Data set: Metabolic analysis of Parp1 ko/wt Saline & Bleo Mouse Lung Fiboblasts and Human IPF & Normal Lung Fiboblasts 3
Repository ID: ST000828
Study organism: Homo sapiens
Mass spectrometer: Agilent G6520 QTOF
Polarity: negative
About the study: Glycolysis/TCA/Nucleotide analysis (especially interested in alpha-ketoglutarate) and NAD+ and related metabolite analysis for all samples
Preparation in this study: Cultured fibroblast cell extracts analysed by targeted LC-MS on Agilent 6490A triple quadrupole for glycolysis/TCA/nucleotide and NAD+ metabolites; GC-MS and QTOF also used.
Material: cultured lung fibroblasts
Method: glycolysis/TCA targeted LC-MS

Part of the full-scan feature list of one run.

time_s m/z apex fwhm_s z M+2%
687 258.920 8.9e2 58 - -
687 232.925 7.8e2 21 - -
687 271.157 5.0e2 52 - -
688 1008.000 7.1e2 67 - -
688 1080.009 6.5e2 55 - -
689 195.033 6.4e2 11 - -
689 118.967 5.1e2 7 - -
690 192.958 4.8e2 15 - -
691 417.078 6.1e2 9 - -
692 173.957 5.0e2 33 - -
693 276.050 7.9e2 28 - -
694 417.071 6.0e2 26 - -
694 262.058 5.5e2 9 - -
695 299.004 1.1e3 64 - -
695 978.971 7.0e2 21 - -
696 174.954 6.9e2 28 - -
697 209.065 7.0e2 8 - -
699 208.070 7.6e2 42 - -
699 235.176 5.4e2 6 - -
700 347.086 5.4e2 7 - -
702 195.810 8.4e2 26 - -
703 250.040 8.4e2 39 - -
703 388.127 6.3e2 37 - -
703 251.034 5.9e2 6 - -
703 311.167 5.9e2 28 - -
703 132.899 5.4e2 21 - -
703 709.942 5.1e2 29 - -
704 223.020 8.6e2 17 - -
704 174.990 8.4e2 13 - -
704 387.021 5.4e2 7 - -
705 339.033 5.7e2 18 - -
706 729.000 5.8e2 10 - -
707 177.038 5.6e2 9 - -
707 262.061 5.5e2 13 - -
709 232.922 9.0e2 12 - -
710 194.904 9.6e2 17 - -
712 191.019 5.8e2 22 - -
714 417.069 6.5e2 10 - -
715 276.047 5.8e2 8 - -
715 157.085 5.3e2 9 - -
716 305.020 1.1e3 18 - -
716 728.993 7.8e2 35 - -
716 380.995 5.8e2 8 - -
717 856.980 8.2e2 77 - -
717 223.023 7.4e2 19 - -
717 152.937 5.8e2 19 - -
718 253.216 7.8e2 95 - -
718 882.022 5.5e2 18 - -
718 199.168 5.4e2 39 - -
718 994.028 5.0e2 25 - -
720 978.979 5.5e2 27 - -
720 118.969 5.4e2 12 - -
721 347.087 6.2e2 17 - -
722 187.096 8.5e2 72 - -
722 160.840 5.7e2 62 - -
723 269.244 7.0e2 21 - -
723 208.074 5.2e2 9 - -
724 271.155 5.4e2 11 - -
724 160.844 5.2e2 8 - -
725 330.916 6.1e2 29 - -
725 162.838 5.9e2 43 - -
727 257.819 5.6e2 16 - -
728 174.990 9.3e2 15 - -
728 192.958 6.9e2 84 - -
728 132.897 6.4e2 31 - -
728 158.083 4.9e2 16 - -
729 316.060 7.7e2 19 - -
730 232.922 7.6e2 9 - -
731 258.918 7.4e2 6 - -
732 194.906 1.0e3 20 - -
732 262.061 5.5e2 8 - -
733 387.020 6.0e2 7 - -
733 796.019 5.8e2 26 - -
735 174.952 5.1e2 15 - -
736 174.956 6.6e2 26 - -
736 129.093 6.4e2 12 - -
737 388.818 4.9e2 22 - -
738 417.070 6.0e2 11 - -
738 116.071 5.3e2 15 - -
738 909.060 5.2e2 6 - -
739 235.181 8.7e2 16 - -
740 130.087 8.2e2 16 - -
741 1080.008 7.2e2 93 - -
742 199.166 6.5e2 18 - -
742 94.925 5.9e2 31 - -
743 316.060 9.9e2 11 - -
743 191.017 5.1e2 6 - -
744 258.923 7.4e2 11 - -
744 158.080 4.9e2 16 - -
745 276.048 6.1e2 29 - -
746 152.938 8.8e2 24 - -
746 978.975 5.6e2 29 - -
747 939.998 9.0e2 7 - -
747 325.017 8.0e2 19 - -
747 984.991 5.8e2 9 - -
747 435.083 5.4e2 25 - -
748 209.931 5.7e2 15 - -
749 709.939 6.1e2 45 - -
749 693.971 5.8e2 28 - -
751 232.920 1.0e3 10 - -
